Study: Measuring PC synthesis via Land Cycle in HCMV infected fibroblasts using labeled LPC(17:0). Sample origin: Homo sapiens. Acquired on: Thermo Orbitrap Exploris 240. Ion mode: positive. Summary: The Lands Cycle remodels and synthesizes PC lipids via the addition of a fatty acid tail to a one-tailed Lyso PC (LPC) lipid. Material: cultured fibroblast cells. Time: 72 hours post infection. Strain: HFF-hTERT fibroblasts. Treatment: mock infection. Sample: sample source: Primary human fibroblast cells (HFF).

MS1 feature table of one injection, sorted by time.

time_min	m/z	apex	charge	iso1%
4.55	648.423	4.7e5	1	35
4.55	1367.286	3.9e5	1	86
4.55	438.379	1.4e5	1	27
4.55	546.355	1.3e5	1	35
4.55	325.235	1.3e5	1	23
4.55	285.242	1.1e5	-	-
4.55	598.350	8.0e4	-	-
4.56	578.437	6.6e4	2	65
4.58	594.376	1.9e5	1	36
4.58	358.368	1.6e5	1	29
4.58	504.308	1.1e5	1	29
4.58	319.284	8.6e4	-	-
4.58	904.236	6.6e4	2	90
4.58	581.364	5.6e4	-	-
4.59	556.303	1.5e5	1	40
4.59	251.047	8.7e4	-	-
4.59	526.291	8.6e4	-	-
4.59	526.431	8.3e4	-	-
4.59	578.285	7.9e4	-	-
4.59	519.325	6.9e4	-	-
4.60	502.290	1.5e5	-	-
4.60	1556.379	1.1e5	-	-
4.60	656.413	8.0e4	1	34
4.62	213.037	5.9e5	1	13
4.62	524.335	5.5e5	1	27
4.62	225.037	1.8e5	-	-
4.62	226.045	1.0e5	-	-
4.62	288.922	8.6e4	-	-
4.62	239.052	7.5e4	-	-
4.62	240.060	7.0e4	-	-
4.62	272.098	6.8e4	-	-
4.63	608.392	4.7e5	1	33
4.63	570.457	8.9e4	-	-
4.63	614.484	6.5e4	1	45
4.63	658.510	5.8e4	-	-
4.63	426.358	5.7e4	-	-
4.64	291.081	9.6e4	-	-
4.64	341.305	9.1e4	1	30
4.64	882.223	8.0e4	1	62
4.64	377.326	7.0e4	-	-
4.64	212.029	6.3e4	-	-
4.64	670.429	5.0e4	-	-
4.66	480.308	2.4e5	1	24
4.66	518.322	1.8e5	-	-
4.66	623.316	1.8e5	1	32
4.66	1025.246	1.4e5	1	66
4.66	253.068	1.0e5	-	-
4.66	601.335	8.4e4	-	-
4.66	352.321	8.2e4	-	-
4.66	353.284	6.2e4	-	-
4.67	622.408	2.8e5	1	35
4.67	1554.372	2.5e5	1	87
4.67	583.324	2.4e5	1	33
4.67	620.392	2.2e5	1	34
4.67	574.350	1.7e5	1	38
4.67	303.232	1.2e5	1	23
4.67	1559.328	8.0e4	1	68
4.67	242.248	7.3e4	-	-
4.67	645.298	7.3e4	-	-
4.69	1020.291	3.3e5	1	59
4.69	554.285	1.2e5	1	32
4.69	606.376	9.5e4	1	54
4.69	1213.337	9.2e4	-	-
4.69	576.267	8.2e4	-	-
4.69	652.418	6.6e4	-	-
4.69	607.458	6.1e4	2	78
4.69	1557.381	5.1e4	-	-
4.70	532.303	1.8e5	-	-
4.70	882.724	6.4e4	-	-
4.70	642.342	5.3e4	1	46
4.71	508.303	3.0e5	1	26
4.71	634.408	2.8e5	-	-
4.71	1746.415	4.9e4	-	-
4.73	551.354	2.3e5	1	21
4.73	367.284	1.5e5	1	31
4.73	637.427	1.1e5	-	-
4.73	431.392	6.1e4	-	-
4.73	372.290	6.1e4	-	-
4.74	355.070	1.2e5	-	-
4.74	250.086	6.1e4	-	-
4.74	533.307	5.5e4	-	-
4.75	530.285	2.0e5	1	33
4.75	552.267	1.5e5	-	-
4.75	1212.334	1.4e5	-	-
4.75	258.270	7.8e4	-	-
4.75	524.362	7.7e4	-	-
4.75	684.444	5.6e4	-	-
4.75	682.428	5.1e4	-	-
4.77	430.389	2.0e5	-	-
4.77	1217.289	4.8e4	1	63
4.78	636.479	5.8e4	2	65
4.80	636.423	2.3e5	-	-
4.80	263.237	1.3e5	1	25
4.80	635.411	1.1e5	-	-
4.80	285.221	5.8e4	-	-
4.81	280.263	3.8e5	1	21
4.81	558.319	6.7e4	1	33
4.81	302.245	6.3e4	-	-
4.82	666.434	1.0e5	1	42
4.84	355.282	1.2e5	1	22
4.84	702.400	5.6e4	-	-
4.84	646.408	5.2e4	1	49
4.84	245.226	5.0e4	-	-
4.85	258.270	8.8e4	-	-
4.85	420.332	7.0e4	-	-
4.85	638.403	5.1e4	-	-
4.85	548.371	5.0e4	-	-
4.85	665.500	4.9e4	2	74
4.86	438.298	8.1e4	1	25
4.86	710.460	5.3e4	-	-
4.86	278.211	4.7e4	-	-
4.88	698.460	4.0e5	1	39
4.88	661.492	6.9e4	1	36
4.88	716.551	6.2e4	1	50
4.88	678.434	5.6e4	1	34
4.89	518.259	9.3e4	-	-
4.89	1404.377	5.5e4	1	68
4.91	295.224	7.0e4	-	-
4.92	515.387	2.7e5	1	28
4.92	662.439	2.5e5	1	37
4.92	268.263	1.2e5	-	-
4.92	672.525	8.9e4	1	37
4.92	556.397	6.8e4	1	30
4.92	237.221	5.9e4	-	-
4.93	510.355	1.3e5	1	29
4.93	628.499	1.1e5	1	32
4.93	660.423	9.8e4	1	39
4.93	519.262	6.3e4	-	-
4.93	219.211	5.0e4	-	-
4.95	308.256	6.3e4	-	-
4.95	672.421	5.3e4	-	-
4.96	259.242	2.7e5	1	24
4.96	287.237	9.8e4	-	-
4.96	427.303	6.2e4	-	-
4.96	875.251	5.6e4	-	-
4.97	305.247	3.2e5	-	-
4.97	724.475	3.1e5	1	43
4.97	870.295	1.2e5	1	46
4.97	554.176	1.1e5	1	35
4.97	497.279	5.6e4	-	-
4.99	654.434	1.4e5	1	32
4.99	584.473	1.1e5	1	42
4.99	381.297	9.2e4	-	-
4.99	480.345	8.9e4	1	41
4.99	645.466	7.6e4	-	-
5.00	674.462	5.6e5	1	39
5.00	679.417	1.1e5	-	-
5.00	700.457	1.1e5	1	52
5.00	324.326	1.0e5	-	-
5.00	427.389	8.0e4	-	-
5.00	482.361	7.8e4	-	-
5.00	532.340	6.8e4	-	-
5.00	698.436	6.2e4	-	-
5.01	540.447	1.4e5	1	30
5.01	500.394	1.3e5	-	-
5.01	475.297	1.0e5	1	38
5.01	623.452	9.7e4	-	-
5.01	533.501	8.9e4	-	-
5.01	306.251	7.0e4	-	-
5.01	464.313	6.7e4	-	-
5.01	314.305	6.6e4	-	-
5.01	428.373	6.1e4	-	-
5.01	554.321	5.6e4	-	-
5.03	511.520	6.2e5	1	37
5.03	694.465	2.4e5	1	34
5.03	257.261	1.3e5	-	-
5.03	572.437	7.1e4	-	-
5.03	758.556	5.6e4	-	-
5.03	513.415	5.5e4	-	-
5.04	659.287	3.3e5	1	41
5.04	374.363	2.1e5	1	31
5.04	724.410	1.8e5	1	61
5.04	892.560	1.5e5	1	58
5.04	696.378	1.3e5	1	36
5.04	674.439	1.1e5	-	-
5.04	323.256	6.4e4	-	-
5.04	722.460	5.3e4	-	-
5.04	710.394	5.0e4	-	-
5.06	279.249	1.5e5	-	-
5.06	668.450	1.0e5	1	40
5.06	663.353	7.3e4	-	-
5.06	774.593	6.2e4	-	-
5.06	581.243	5.6e4	-	-
5.06	601.523	4.9e4	-	-
5.07	539.551	1.4e5	-	-
5.07	354.337	1.3e5	1	19
5.07	496.421	9.3e4	-	-
5.08	326.305	1.1e5	-	-
5.10	622.407	2.4e5	1	39
5.10	526.288	1.8e5	1	26
5.10	336.326	1.0e5	1	36
5.10	508.376	9.0e4	-	-
5.10	730.567	7.6e4	-	-
5.11	614.535	5.5e5	1	38
5.11	482.324	4.1e5	1	31
5.11	504.306	3.2e5	1	25
5.11	551.371	1.2e5	1	35
5.11	600.519	1.1e5	-	-
5.11	560.334	1.1e5	1	45
5.11	572.488	8.2e4	-	-
